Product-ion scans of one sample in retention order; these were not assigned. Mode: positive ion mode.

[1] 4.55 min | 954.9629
70.0666	7
84.0833	5
86.0988	19
91.0563	8
110.0735	22
119.0523	7
120.0833	50
121.0872	7
129.1047	15
130.0676	9
136.0785	100
137.0818	8
159.0959	16
186.0910	5
187.0776	5
187.1098	5
201.1275	13
212.1079	13
278.1192	5
297.1974	8
596.8333	6
718.3422	5
733.3871	13
733.8885	11
774.8881	8
789.9307	16
790.4294	16
790.9336	9

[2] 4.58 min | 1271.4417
126.0581	19
195.1170	27
438.2435	45
439.2469	18
535.2966	62
536.2985	21
614.3403	24
632.3510	38
633.3539	15
696.3821	75
697.3868	31
729.4046	100
730.4078	49
731.4092	16
860.4610	19
860.9657	20
1018.5542	28
1019.5552	19
1024.5448	25
1025.5458	16
1056.9021	24
1057.2374	21
1057.5752	16
1121.2743	32
1121.6090	70
1121.9413	67
1122.2776	42
1122.6145	27

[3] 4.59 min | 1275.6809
126.0576	30
167.1217	25
195.1165	40
233.1331	22
261.1275	27
302.1553	25
438.2421	40
535.2969	38
632.3504	33
696.3821	99
697.3871	49
729.4042	74
730.4055	40
860.9655	20
1018.5500	27
1019.5580	25
1024.5409	29
1025.5477	26
1056.9036	32
1057.2379	37
1057.5688	32
1121.2716	38
1121.6060	81
1121.9423	100
1122.2784	88
1122.6110	57
1122.9442	34
1275.6779	31

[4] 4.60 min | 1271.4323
126.0573	23
167.1210	19
195.1176	26
302.1552	19
323.1778	15
438.2437	54
535.2966	70
536.3013	20
614.3417	27
632.3513	37
633.3556	15
696.3837	68
697.3868	27
729.4044	100
730.4071	45
731.4125	17
860.9608	15
1018.5522	27
1019.5568	17
1024.5446	26
1025.5465	15
1056.9102	21
1057.2347	22
1121.2775	32
1121.6091	65
1121.9426	66
1122.2797	36
1122.6116	20

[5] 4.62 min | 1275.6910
126.0574	34
136.0786	18
195.1172	34
233.1335	28
438.2416	31
533.3154	19
535.2977	46
536.2990	18
632.3485	26
696.3837	100
697.3842	38
702.3749	18
729.4057	76
730.4063	38
1018.5519	38
1024.5498	36
1025.5455	23
1056.9047	35
1057.2396	30
1057.5664	23
1121.2747	34
1121.6084	80
1121.9425	85
1122.2767	79
1122.6106	48
1122.9460	24
1126.9216	20
1275.6769	36

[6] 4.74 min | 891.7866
84.0471	5
84.0831	4
86.0984	15
87.0578	5
91.0567	5
110.0734	13
119.0515	6
120.0832	58
121.0870	5
129.1051	15
130.0686	9
136.0785	100
137.0818	9
143.1206	4
159.0939	14
170.0619	5
187.0746	4
187.1467	6
201.1277	10
212.1075	10
226.1229	5
233.0974	4
250.1223	4
256.1494	4
263.1071	4
279.1027	7
612.8026	6
613.3069	5

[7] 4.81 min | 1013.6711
84.0467	14
86.0988	16
91.0572	6
101.0733	20
119.0511	7
120.0838	20
129.1053	21
136.0781	100
137.0815	10
181.1013	5
185.1686	6
186.1275	6
187.1475	74
188.1511	9
197.1342	6
212.1037	6
214.1211	18
214.1605	7
215.1436	24
226.1215	7
235.1143	8
240.1028	7
250.1234	15
257.1306	6
283.1474	6
285.1973	11
292.1346	11
929.4584	5

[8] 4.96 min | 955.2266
70.0677	6
84.0829	6
86.0990	18
91.0553	4
110.0737	11
119.0516	7
120.0833	55
121.0865	6
129.1049	11
130.0678	16
132.0836	6
136.0783	100
137.0827	9
159.0941	17
170.0634	5
201.1268	8
212.1069	11
226.1226	8
257.0959	9
263.1060	4
274.1241	7
279.1024	8
297.1980	6
612.8039	5
613.3032	5
733.3915	6
749.3621	4
789.9312	5

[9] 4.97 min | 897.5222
70.0674	4
86.0986	13
87.0578	6
91.0569	7
110.0737	7
119.0520	8
120.0836	59
129.1050	12
130.0685	10
136.0784	100
137.0820	9
156.0850	5
159.0954	18
187.0861	4
201.1307	8
212.1065	9
226.1224	9
227.1062	5
228.1178	4
257.0974	5
263.1064	4
274.1231	6
283.1496	5
555.7867	5
733.3869	10
733.8875	6
789.9336	6
790.4367	4

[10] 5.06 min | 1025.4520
70.0673	10
86.0985	23
110.0735	14
115.0891	6
120.0833	63
129.0688	6
129.1054	16
130.0679	22
132.0832	8
136.0786	100
137.0817	10
156.0841	12
159.0945	34
160.0977	6
170.0635	13
174.0935	8
199.1850	8
201.1072	8
201.1252	9
212.1073	11
226.1224	13
246.1285	11
250.1201	7
257.0969	16
274.1234	13
612.8075	6
789.9377	6
790.4290	6

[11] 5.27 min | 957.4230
70.0672	6
86.0988	13
87.0585	4
91.0570	5
110.0742	11
115.0908	4
120.0828	56
121.0859	6
129.1047	11
130.0678	13
132.0827	6
136.0782	100
137.0827	7
156.0840	7
159.0946	15
170.0611	6
201.1277	9
212.1066	8
226.1231	6
246.1272	5
257.0961	10
274.1243	8
278.1206	5
325.1945	6
410.1785	4
733.3863	5
733.8834	11
789.9305	6

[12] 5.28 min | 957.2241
84.0474	5
86.0987	20
91.0555	7
110.0739	15
119.0511	7
120.0830	75
121.0857	10
129.1038	16
130.0667	13
136.0787	100
137.0823	9
156.0821	8
159.0953	21
170.0638	7
201.1258	8
212.1083	9
226.1220	8
229.1212	5
246.1289	9
256.1483	6
257.0974	8
274.1227	9
278.1179	5
612.8030	9
733.3885	5
733.8876	10
789.9281	8
790.4316	9

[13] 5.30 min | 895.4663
86.0986	17
91.0569	7
110.0735	18
119.0521	9
120.0825	62
121.0872	8
129.1043	16
130.0676	13
132.0822	6
136.0779	100
137.0818	7
156.0832	7
159.0947	20
187.0751	5
201.1287	12
212.1061	11
226.1240	6
228.1183	7
233.0999	6
257.0956	9
263.1064	5
274.1246	6
284.1424	9
612.7989	5
733.3824	10
749.3604	5
789.9280	6
790.4147	6

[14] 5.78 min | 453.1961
110.0739	6
135.0047	5
282.2852	28
283.2870	11
319.1207	17
453.1958	100

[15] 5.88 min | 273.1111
82.9815	11
91.0562	11
93.0190	6
96.0189	7
98.9759	10
105.0206	6
107.0866	33
110.9770	10
111.0239	12
112.9937	10
115.0570	11
117.0698	5
119.0879	75
120.0291	13
120.0924	7
123.0389	7
126.9732	6
131.0034	100
132.0092	6
133.1030	22
134.1079	6
135.0839	33
139.0329	6
149.0149	51
161.0979	6
163.0546	5
167.0247	25
203.0259	16

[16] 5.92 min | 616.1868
290.9238	1
437.2006	1
438.2001	1
455.9978	1
498.1618	3
540.0097	1
543.1509	2
544.1606	1
555.1732	4
556.1737	1
557.1714	38
558.1760	15
559.1799	4
560.1843	1
614.1902	7
616.1871	100

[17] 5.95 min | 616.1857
331.9588	2
437.2041	5
438.2044	2
476.0005	2
498.1562	2
540.0142	3
556.1736	2
557.1716	50
558.0211	3
558.1718	15
559.1760	4
614.1860	6
616.1855	100

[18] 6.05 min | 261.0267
86.9763	5
98.9771	12
112.9934	8
131.0037	100
149.0149	66
167.0281	13

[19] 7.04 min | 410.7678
71.0865	3
86.0978	6
125.0014	6
136.9330	4
163.0189	16
166.0652	4
180.9623	7
181.0278	7
184.0759	13
240.0373	4
264.2705	6
295.1977	3
313.2119	4
313.2714	6
331.2181	5
343.2006	100
344.2043	14
346.2131	4
361.2109	18
362.2145	5

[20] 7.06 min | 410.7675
71.0752	4
86.0976	16
125.0024	11
136.9342	3
162.9530	5
163.0189	12
181.0298	6
184.0770	12
193.0587	3
241.0767	3
313.2115	5
331.2188	7
343.1987	100
344.2048	21
361.2104	13
362.2148	6
362.2638	4
362.7678	4
371.7721	4

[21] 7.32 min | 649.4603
95.0867	3
140.0703	4
211.2083	4
239.2383	3
254.2501	3
509.4612	30
510.3170	3
510.4664	8
649.4575	100

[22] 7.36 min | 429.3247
135.0070	2
184.0761	2
311.3013	10
312.3012	3
429.3240	100

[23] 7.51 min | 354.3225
82.0666	5
86.0986	19
98.9843	6
125.0015	19
184.0779	100
185.0802	8
264.2711	67
265.2769	12

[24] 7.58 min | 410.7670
86.0994	10
123.1171	6
125.0006	16
162.9469	7
163.0175	18
181.0240	7
184.0761	18
265.2805	5
331.2213	4
343.1991	100
344.2023	21
345.2086	7
361.2061	25
362.2111	7
362.2647	4

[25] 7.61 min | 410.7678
86.0983	12
125.0022	12
163.0169	19
165.0251	4
172.9559	5
183.0343	5
184.0744	14
185.0540	4
264.2708	5
313.2125	5
343.1993	100
344.2047	25
361.2083	33
362.2138	12

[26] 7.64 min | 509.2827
184.0759	10
453.2225	9
507.2951	5
509.2853	100

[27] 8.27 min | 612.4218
104.1107	8
184.0756	9
185.0766	4
339.1572	3
425.3977	6
426.4038	4
447.2888	3
594.4628	3
609.4667	6
612.4214	100

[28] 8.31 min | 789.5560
81.0706	1
86.0979	1
95.0871	2
109.1021	1
123.1189	1
125.0021	2
184.0755	100
185.0786	6
186.0806	1
263.2403	2
265.2545	1
267.2699	2
337.2772	2
341.3090	3
350.2733	3
603.5401	61
604.5435	25
605.5468	7
606.5547	1

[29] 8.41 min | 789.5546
86.0980	1
95.0871	2
97.1019	1
109.1029	2
123.1182	1
125.0005	2
184.0754	100
185.0786	6
186.0808	1
263.2383	3
265.2590	1
267.2706	3
337.2775	3
339.2926	1
341.3080	3
350.2728	3
354.3024	1
603.5405	71
604.5442	26
605.5479	8
606.5531	1

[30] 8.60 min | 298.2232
114.0032	11
115.0085	3
128.0228	3
242.1586	2
298.2225	100

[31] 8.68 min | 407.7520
86.0978	40
102.0931	16
125.0003	41
131.0033	15
140.9857	14
143.0007	13
153.0224	20
155.0007	23
158.9954	11
163.0159	73
167.0119	18
170.9977	25
174.9939	37
181.0265	24
184.0751	100
184.9875	15
185.0153	19
186.9889	13
189.0087	24
191.0038	18
199.0058	15
201.0084	18
211.0281	18
225.0471	13
264.2699	22
283.2682	14
334.1720	24
337.1708	14

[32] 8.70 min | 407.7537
86.0980	50
125.0013	53
131.0015	10
140.9849	21
143.0014	12
153.0226	18
157.0169	20
163.0181	75
165.0238	14
170.9986	33
174.9927	21
181.0297	17
184.0744	100
184.9892	16
185.0130	23
185.0795	12
189.0075	29
191.0039	15
197.0513	13
199.0045	13
201.0033	10
203.0232	22
209.0146	12
211.0269	16
225.0422	16
229.0426	13
264.2720	22
334.1752	14

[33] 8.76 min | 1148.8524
86.0979	3
125.0012	1
146.9833	9
184.0754	100
185.0787	5
186.0797	1
198.0898	2
575.5087	2
576.5089	1
597.4910	11
598.4937	4
599.4990	1
721.4835	19
722.4871	6
723.4863	2
758.5749	40
759.5789	16
760.5834	4
772.5909	2
780.5582	57
781.5607	27
782.5630	7
783.5618	2

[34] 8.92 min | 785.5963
86.0977	5
95.0878	1
125.0016	2
146.9833	30
147.9873	3
148.9883	2
164.9944	2
184.0753	100
185.0782	6
502.3292	1
575.5055	2
576.5130	7
577.5164	6
578.5189	1
597.4911	3
598.4940	15
599.4968	18
600.5004	3
603.5394	11
604.5431	3
722.4864	9
723.4906	18
724.4947	4
731.5041	1
781.5600	8
782.5643	32
783.5687	8
785.5941	2

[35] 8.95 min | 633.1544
184.0742	7
223.0646	11
283.0543	6
287.0083	6
299.0725	9
301.0635	9
355.0693	5
356.0753	14
357.0740	27
358.0686	7
359.0301	5
361.0247	6
633.1542	100

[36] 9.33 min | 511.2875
142.9398	100
256.2664	14
257.2648	6
283.2634	8

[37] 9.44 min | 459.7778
91.0402	9
97.0316	11
127.0399	7
134.9590	5
151.9442	7
160.9762	7
176.9704	11
178.9698	8
181.0556	5
184.0724	6
188.9697	5
212.9689	7
218.9831	11
236.9934	21
252.2743	14
253.2762	5
264.2709	100
265.2749	21
279.0002	16
282.2821	9
339.2094	18
341.2063	6
410.2161	5

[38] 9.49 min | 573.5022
236.2392	4
237.2455	2
264.2708	5
282.2841	2
571.4733	4
573.4996	100

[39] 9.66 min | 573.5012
280.2666	2
571.3163	3
571.4825	3
571.5322	4
573.5002	100

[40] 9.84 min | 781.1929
86.0976	1
125.0010	2
146.9826	2
184.0750	100
185.0778	5
223.0651	1
285.0126	1
299.0643	1
301.0605	1
355.0716	3
356.0728	2
357.0701	3
359.0304	1
431.0878	1
597.4883	2
721.4838	1
781.1921	18

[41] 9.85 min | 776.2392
146.9821	10
149.0459	10
184.0748	92
223.0656	34
225.0452	12
267.0020	9
281.0533	21
282.0544	8
285.0124	26
297.0864	9
299.0643	47
300.0647	12
341.0204	18
355.0723	100
356.0720	39
357.0719	25
359.0316	30
360.0322	9
371.1031	33
372.1040	12
429.0921	22
430.0930	13
431.0901	7
445.1215	9
591.5405	12
592.5484	7
597.4900	9
721.4834	8

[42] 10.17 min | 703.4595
69.0700	4
71.0876	4
113.1341	4
121.1010	7
123.0430	4
127.1480	4
184.0748	60
237.2227	5
265.2546	6
280.2648	10
299.0670	4
308.2982	14
339.2920	32
340.3036	4
355.0745	5
356.0748	7
563.5399	95
564.5470	47
565.5411	9
603.5367	8
686.6868	6
687.6895	5
700.4302	10
700.6744	11
701.4304	9
701.6033	4
701.6614	7
703.4610	100

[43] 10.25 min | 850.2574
73.0481	5
149.0461	6
223.0648	19
224.0667	6
225.0443	7
267.0004	7
281.0550	15
282.0547	5
285.0107	16
297.0852	9
299.0642	32
300.0644	9
341.0201	15
342.0205	5
355.0724	100
356.0730	39
357.0704	22
359.0315	28
360.0321	10
361.0304	5
371.1035	39
372.1028	18
373.0979	10
415.0406	7
429.0914	22
430.0902	12
431.0900	6
445.1216	14

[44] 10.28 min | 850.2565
149.0462	6
167.0569	7
223.0655	26
225.0472	9
239.0973	5
267.0016	10
281.0536	15
285.0106	23
286.0141	5
297.0847	6
299.0645	31
300.0648	8
301.0616	4
341.0185	12
355.0720	100
356.0742	35
357.0713	20
358.0667	5
359.0308	31
360.0313	10
361.0295	5
371.1045	31
372.1019	10
373.0961	6
415.0417	6
429.0905	24
430.0923	9
445.1243	10

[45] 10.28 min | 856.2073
184.0771	6
223.0659	11
224.0662	3
281.0549	6
282.0566	5
283.0534	4
285.0132	7
286.0106	4
287.0100	3
299.0639	10
300.0648	7
301.0627	5
341.0231	4
343.0196	4
355.0727	15
356.0739	17
357.0699	18
358.0703	7
359.0424	6
360.0296	8
361.0282	6
371.1010	6
372.1022	7
373.1047	11
430.0942	5
431.0932	8
447.1227	3
856.2115	100

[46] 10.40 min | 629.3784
80.9482	3
355.0673	4
357.0744	4
519.7203	3
585.5357	21
586.5354	8
627.3679	3
627.5323	9
627.6060	5
629.3760	100

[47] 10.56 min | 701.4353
135.1182	1
164.0139	2
184.0752	3
196.8670	1
206.8942	1
223.0615	2
228.1519	3
299.0666	1
335.2232	4
339.2912	4
341.0298	2
356.0721	2
357.0697	3
371.1022	2
439.2041	2
497.2817	3
563.5519	4
645.3710	100
646.3748	44
647.3791	11
648.3760	3
686.3879	1
697.6520	4
698.6509	7
699.5852	2
699.6593	5

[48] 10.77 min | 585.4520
123.0425	6
233.1240	4
295.1571	5
323.1502	4
529.3867	4
530.3823	5
583.3974	4
585.4521	100

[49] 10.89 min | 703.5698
85.1024	4
184.0791	4
237.1111	4
300.0668	4
335.2219	100
336.2220	17
603.5441	4
700.6717	5
701.4221	7
701.5184	7
701.6438	6
703.5646	95

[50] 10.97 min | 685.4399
562.5253	1
685.4394	100

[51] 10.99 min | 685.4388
685.4390	100

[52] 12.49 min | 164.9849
72.9362	14
84.9599	100
90.9480	5
102.9711	15
108.9557	7
109.9444	9
116.9636	6

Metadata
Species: Homo sapiens
Acquired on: maXis
Material: saliva
Extract: methanol
Time: time point 7
Data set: SEED - Saliva Metabolomics
Accession: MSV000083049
